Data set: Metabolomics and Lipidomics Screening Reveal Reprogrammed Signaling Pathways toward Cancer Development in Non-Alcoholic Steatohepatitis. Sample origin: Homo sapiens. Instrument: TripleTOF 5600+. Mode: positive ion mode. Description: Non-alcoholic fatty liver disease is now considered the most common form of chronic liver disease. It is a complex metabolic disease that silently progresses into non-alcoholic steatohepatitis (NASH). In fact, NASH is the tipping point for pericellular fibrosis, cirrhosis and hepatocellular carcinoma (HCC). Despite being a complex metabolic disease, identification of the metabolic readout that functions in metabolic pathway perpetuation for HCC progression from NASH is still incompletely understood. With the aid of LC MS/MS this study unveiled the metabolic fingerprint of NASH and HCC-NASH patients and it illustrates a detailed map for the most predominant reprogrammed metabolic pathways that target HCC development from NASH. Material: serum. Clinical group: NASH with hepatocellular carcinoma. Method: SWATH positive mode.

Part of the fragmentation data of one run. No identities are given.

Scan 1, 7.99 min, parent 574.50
566.2917 / 15
565.2861 / 54
562.3359 / 15
561.3345 / 42
560.3292 / 70
545.3093 / 12
544.3089 / 43
543.3025 / 100
155.0702 / 7
133.0860 / 17

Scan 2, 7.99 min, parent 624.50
620.3699 / 31
615.2849 / 35
611.3646 / 38
610.3593 / 100
609.3237 / 32
605.3498 / 53
604.3441 / 81
603.7963 / 47
588.3741 / 35
587.3367 / 33

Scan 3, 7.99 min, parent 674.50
664.3846 / 47
661.3773 / 81
660.8784 / 82
656.3937 / 46
650.8947 / 55
650.3970 / 100
649.8945 / 76
642.8966 / 47
642.3967 / 88
641.8972 / 98

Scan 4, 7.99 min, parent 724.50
722.4247 / 48
721.4244 / 69
710.4209 / 49
707.4028 / 39
705.9282 / 43
705.4270 / 59
697.4319 / 59
645.3356 / 100
574.2963 / 45
445.2530 / 45

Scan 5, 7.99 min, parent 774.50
771.3688 / 49
769.3558 / 72
768.8526 / 63
760.9615 / 42
754.4561 / 47
753.4664 / 66
752.9672 / 48
752.8134 / 95
752.3132 / 100
751.3944 / 54

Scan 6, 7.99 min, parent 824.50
818.4831 / 73
816.4960 / 44
811.5058 / 37
810.4982 / 84
809.5005 / 52
809.3355 / 50
808.8344 / 67
808.4970 / 100
807.4717 / 40
796.4910 / 63

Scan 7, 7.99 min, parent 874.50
874.5087 / 26
866.4988 / 26
865.4686 / 57
864.4739 / 100
864.0269 / 25
863.5161 / 39
862.4869 / 43
861.4888 / 31
860.5005 / 54
854.4947 / 26

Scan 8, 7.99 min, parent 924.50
921.5276 / 51
920.5569 / 65
919.5685 / 50
916.5297 / 46
915.5286 / 65
910.5155 / 51
908.5671 / 54
907.5579 / 100
906.5057 / 68
902.4944 / 60

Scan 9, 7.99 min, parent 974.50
972.5538 / 43
971.5554 / 72
961.5626 / 27
961.2069 / 13
960.5588 / 53
959.5580 / 100
958.5337 / 17
952.4078 / 16
951.3937 / 31
943.5352 / 13

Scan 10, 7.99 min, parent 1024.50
1021.5063 / 57
1020.5114 / 100
1019.5510 / 44
1017.5550 / 30
1007.5463 / 37
1006.5438 / 41
1005.5258 / 51
1004.5587 / 37
1003.5397 / 49
1001.5604 / 28

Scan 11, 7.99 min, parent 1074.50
1072.6204 / 37
1071.6104 / 43
1070.6346 / 100
1061.6573 / 40
1061.0980 / 25
1060.6375 / 40
1057.6162 / 33
1056.5945 / 79
1055.5728 / 40
1054.5996 / 43

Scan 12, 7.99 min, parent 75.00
70.0657 / 8
69.0449 / 28
67.0512 / 5
66.0420 / 4
61.0391 / 18
60.0448 / 5
59.0495 / 100
53.0389 / 4
53.0017 / 16
50.0149 / 5

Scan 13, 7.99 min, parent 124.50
121.0285 / 15
118.0868 / 100
93.0564 / 12
91.0551 / 13
73.0660 / 21
65.0390 / 18
59.0725 / 24
59.0494 / 34
58.0656 / 84
55.0545 / 12

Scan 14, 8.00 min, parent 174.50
163.0415 / 88
162.1146 / 99
149.0241 / 100
135.0465 / 92
118.0667 / 64
117.0613 / 67
107.0854 / 56
91.0558 / 72
84.9602 / 63
59.0499 / 66

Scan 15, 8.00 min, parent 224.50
220.1842 / 27
219.1717 / 22
217.1092 / 25
205.1589 / 100
177.1270 / 20
165.0557 / 33
149.0221 / 70
147.0805 / 23
130.0491 / 40
129.0648 / 24

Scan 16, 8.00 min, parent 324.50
321.1342 / 47
317.1206 / 64
315.1387 / 48
311.2099 / 60
305.1645 / 43
304.2062 / 100
301.1427 / 64
283.1710 / 67
275.1573 / 42
89.0596 / 44

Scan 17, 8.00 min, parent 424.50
417.7318 / 28
416.2626 / 48
415.2577 / 100
409.1882 / 44
406.2636 / 29
405.7608 / 39
295.1056 / 28
177.1141 / 34
133.0872 / 63
89.0601 / 27

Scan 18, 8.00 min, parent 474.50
461.2863 / 10
460.2866 / 39
459.2807 / 100
455.2514 / 9
454.2889 / 11
453.2120 / 7
415.2535 / 7
177.1125 / 23
133.0859 / 40
89.0599 / 21

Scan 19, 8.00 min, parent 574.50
566.2920 / 13
565.2872 / 40
562.3355 / 13
561.3353 / 39
560.3301 / 71
545.3138 / 14
544.3079 / 43
543.3033 / 100
155.0716 / 10
133.0864 / 16

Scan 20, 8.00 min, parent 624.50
620.3538 / 34
611.3513 / 52
610.3593 / 73
606.3444 / 35
605.3448 / 67
604.3497 / 100
603.7936 / 75
594.3585 / 31
588.3696 / 41
587.3214 / 36

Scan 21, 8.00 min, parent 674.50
667.3892 / 51
661.3754 / 83
660.8744 / 71
653.3902 / 52
650.8923 / 53
650.3965 / 100
649.8943 / 87
642.8963 / 55
642.3975 / 98
641.8927 / 91

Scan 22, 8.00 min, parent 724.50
722.4221 / 48
721.4245 / 64
710.4157 / 45
705.9280 / 57
705.4292 / 55
697.9362 / 46
697.4323 / 58
645.3326 / 100
574.2986 / 45
445.2517 / 47

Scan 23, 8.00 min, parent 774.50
769.3565 / 50
768.8593 / 64
754.4421 / 44
753.4702 / 56
753.3206 / 40
752.9655 / 49
752.8146 / 84
752.4622 / 38
752.3170 / 100
751.3958 / 38

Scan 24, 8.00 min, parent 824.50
820.4824 / 41
819.4780 / 65
818.4784 / 78
816.4859 / 58
810.4990 / 79
809.4881 / 40
809.3369 / 57
808.8413 / 62
808.5009 / 100
807.4659 / 59

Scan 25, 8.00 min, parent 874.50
871.5189 / 41
871.0179 / 33
866.4933 / 47
865.4698 / 64
864.4738 / 100
863.5107 / 43
863.0175 / 34
862.4785 / 40
860.4908 / 73
855.4771 / 33

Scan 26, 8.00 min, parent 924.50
921.5187 / 58
919.5587 / 48
916.5339 / 49
915.5399 / 51
911.5047 / 49
910.4839 / 58
909.5094 / 53
908.5640 / 57
907.5557 / 100
905.5480 / 48

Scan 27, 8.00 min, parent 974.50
972.5510 / 47
971.5612 / 76
962.5426 / 18
961.5599 / 31
960.5566 / 60
959.5380 / 100
957.5272 / 38
953.5225 / 29
952.4109 / 34
951.4094 / 47

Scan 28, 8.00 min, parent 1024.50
1022.5462 / 29
1021.5015 / 59
1020.5243 / 100
1019.5742 / 40
1017.5341 / 28
1006.5572 / 58
1005.5434 / 75
1004.5706 / 50
1003.5526 / 66
1001.5582 / 40

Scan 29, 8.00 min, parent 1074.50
1072.6105 / 49
1071.6316 / 62
1070.6191 / 100
1061.6077 / 21
1060.6599 / 36
1059.5996 / 20
1057.6044 / 51
1056.5963 / 71
1055.6040 / 23
1054.6125 / 20

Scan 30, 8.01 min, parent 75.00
72.0806 / 4
69.0428 / 25
61.0286 / 11
60.0602 / 4
60.0426 / 9
59.0485 / 100
56.0492 / 4
55.0541 / 7
53.0417 / 4
53.0021 / 8

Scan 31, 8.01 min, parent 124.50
122.0963 / 15
118.0873 / 100
117.0673 / 14
91.0547 / 14
72.0809 / 14
70.0651 / 14
65.0388 / 19
59.0732 / 27
59.0501 / 19
58.0650 / 65

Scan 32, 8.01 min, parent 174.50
170.1121 / 36
163.0396 / 47
162.1120 / 100
161.1052 / 28
149.0245 / 79
145.0990 / 44
135.0435 / 77
115.0542 / 32
77.0391 / 29
73.0649 / 43

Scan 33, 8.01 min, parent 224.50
220.1830 / 20
205.1564 / 100
165.0548 / 22
159.0655 / 27
149.0230 / 86
130.0479 / 38
129.0667 / 23
93.0693 / 25
91.0545 / 35
77.0396 / 27

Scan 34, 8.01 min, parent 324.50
319.1914 / 59
317.1053 / 83
311.2170 / 45
304.2001 / 66
303.1560 / 100
302.2020 / 44
301.1417 / 72
289.1159 / 69
271.1586 / 44
133.0862 / 66

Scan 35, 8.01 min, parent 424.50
416.2570 / 35
415.2553 / 100
411.2262 / 18
406.2629 / 19
405.7652 / 38
396.7563 / 19
177.1108 / 22
133.0862 / 42
89.0593 / 22
86.0598 / 22

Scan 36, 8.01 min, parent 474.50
461.2879 / 10
460.2864 / 39
459.2811 / 100
454.2893 / 9
453.2067 / 9
341.0175 / 8
221.1379 / 8
177.1125 / 23
133.0862 / 39
89.0600 / 20

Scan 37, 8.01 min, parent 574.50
566.2882 / 13
565.2855 / 36
562.3318 / 14
561.3327 / 42
560.3289 / 70
545.3094 / 10
544.3091 / 41
543.3018 / 100
155.0719 / 7
133.0869 / 15

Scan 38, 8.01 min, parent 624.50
611.3466 / 36
610.3537 / 79
610.1849 / 41
605.3419 / 63
604.3500 / 100
603.7927 / 54
594.3562 / 38
588.3690 / 54
587.3304 / 38
586.3597 / 37

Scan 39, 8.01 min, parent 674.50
661.3716 / 89
660.8712 / 64
655.4050 / 54
653.3846 / 81
651.3007 / 51
650.8939 / 58
650.3928 / 94
649.8879 / 100
642.3972 / 90
641.8923 / 97

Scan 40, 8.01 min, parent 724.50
722.4207 / 47
721.4304 / 70
710.4074 / 39
705.9272 / 51
705.4271 / 83
697.4291 / 50
646.3319 / 39
645.3330 / 100
574.2953 / 53
445.2529 / 38

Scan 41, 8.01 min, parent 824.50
820.4791 / 45
819.4745 / 49
818.4713 / 78
816.4865 / 67
810.4998 / 85
809.5061 / 57
809.3361 / 51
808.8334 / 61
808.4913 / 100
796.4914 / 44

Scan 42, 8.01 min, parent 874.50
865.5004 / 47
865.0209 / 41
864.4953 / 100
864.0250 / 34
863.5264 / 35
862.5079 / 45
861.4795 / 36
860.4913 / 67
859.9971 / 67
854.4687 / 34

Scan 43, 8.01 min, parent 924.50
921.5724 / 39
919.5550 / 40
916.0350 / 38
915.5323 / 37
911.9971 / 28
908.5479 / 69
907.5530 / 100
905.5460 / 51
902.5084 / 57
901.4908 / 31

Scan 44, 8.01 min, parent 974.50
972.5458 / 40
971.5510 / 55
965.5556 / 22
962.5358 / 23
960.5621 / 53
959.5490 / 100
954.5098 / 22
953.5216 / 20
952.4132 / 37
951.4123 / 42

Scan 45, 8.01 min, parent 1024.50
1021.5223 / 64
1020.5092 / 100
1018.5638 / 27
1015.5781 / 44
1013.5758 / 26
1006.5654 / 43
1005.5620 / 49
1004.5836 / 40
1003.5714 / 77
1001.5627 / 49

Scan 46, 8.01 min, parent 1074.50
1072.5992 / 46
1071.6249 / 79
1070.6105 / 100
1061.6555 / 25
1058.6090 / 30
1057.5881 / 58
1057.0737 / 19
1056.6094 / 62
1055.5948 / 19
1054.5980 / 27

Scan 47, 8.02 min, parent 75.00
72.0798 / 6
70.0507 / 8
69.0444 / 20
61.0394 / 10
60.0785 / 6
60.0469 / 8
59.0495 / 100
58.8692 / 9
55.0547 / 7
53.0015 / 11

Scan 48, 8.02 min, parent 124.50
122.0962 / 10
118.0859 / 100
110.0441 / 10
91.0549 / 12
77.0368 / 13
73.0647 / 11
72.0795 / 18
65.0389 / 16
59.0485 / 23
58.0652 / 68

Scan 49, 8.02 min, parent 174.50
170.1025 / 65
163.0375 / 44
162.1105 / 100
161.0957 / 37
151.1101 / 39
149.0221 / 93
135.0404 / 68
131.0837 / 37
105.0682 / 39
55.0520 / 47

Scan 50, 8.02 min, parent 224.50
220.1834 / 48
219.1751 / 31
214.1436 / 26
210.1254 / 26
205.1604 / 100
165.0537 / 35
159.0669 / 30
149.0236 / 100
130.0522 / 40
129.0677 / 30

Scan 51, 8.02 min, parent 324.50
317.1144 / 100
313.1509 / 61
311.1199 / 73
302.1859 / 80
301.1455 / 78
287.1060 / 76
283.1764 / 71
151.0843 / 58
133.0855 / 85
89.0607 / 68

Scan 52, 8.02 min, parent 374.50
371.2318 / 54
371.0955 / 59
369.2135 / 33
356.2102 / 30
356.0656 / 41
355.0676 / 100
347.2036 / 33
266.9981 / 44
149.0207 / 58
133.0828 / 56

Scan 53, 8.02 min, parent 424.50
415.2568 / 100
411.2253 / 20
409.1862 / 40
407.1560 / 22
406.2636 / 19
405.7628 / 33
404.7506 / 21
221.1357 / 19
133.0853 / 44
89.0585 / 24

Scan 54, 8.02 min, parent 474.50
461.2924 / 12
460.2854 / 37
459.2828 / 100
455.2531 / 10
454.2887 / 12
453.2116 / 9
221.1387 / 9
177.1129 / 22
133.0865 / 41
89.0602 / 21

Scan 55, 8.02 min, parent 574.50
566.2864 / 13
565.2834 / 40
562.3328 / 14
561.3339 / 42
560.3279 / 74
545.3102 / 13
544.3062 / 44
543.3018 / 100
177.1125 / 9
133.0863 / 17

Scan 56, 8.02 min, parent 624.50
620.3699 / 38
616.3463 / 48
610.3535 / 74
610.1830 / 37
605.3466 / 62
604.3542 / 100
603.7946 / 54
594.3581 / 37
588.3753 / 43
587.3333 / 43

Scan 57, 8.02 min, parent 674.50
661.3806 / 55
660.8760 / 59
655.4048 / 43
651.3021 / 49
650.8928 / 48
650.3941 / 92
649.8944 / 82
642.8958 / 59
642.3982 / 100
641.8965 / 99

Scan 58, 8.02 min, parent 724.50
722.4132 / 55
721.4219 / 78
710.4140 / 51
705.9285 / 60
705.4261 / 91
697.9277 / 58
697.4278 / 76
645.3318 / 100
574.2913 / 48
445.2522 / 45

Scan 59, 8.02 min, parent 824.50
818.4706 / 74
816.4893 / 62
815.9836 / 48
810.4965 / 71
809.4849 / 67
809.3333 / 48
808.9990 / 54
808.4930 / 100
807.4741 / 52
796.4943 / 44

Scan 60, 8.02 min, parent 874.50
872.0314 / 44
871.5314 / 48
871.0169 / 42
868.4993 / 40
865.4749 / 57
865.0275 / 41
864.4664 / 100
864.0140 / 51
860.4921 / 71
852.5074 / 44
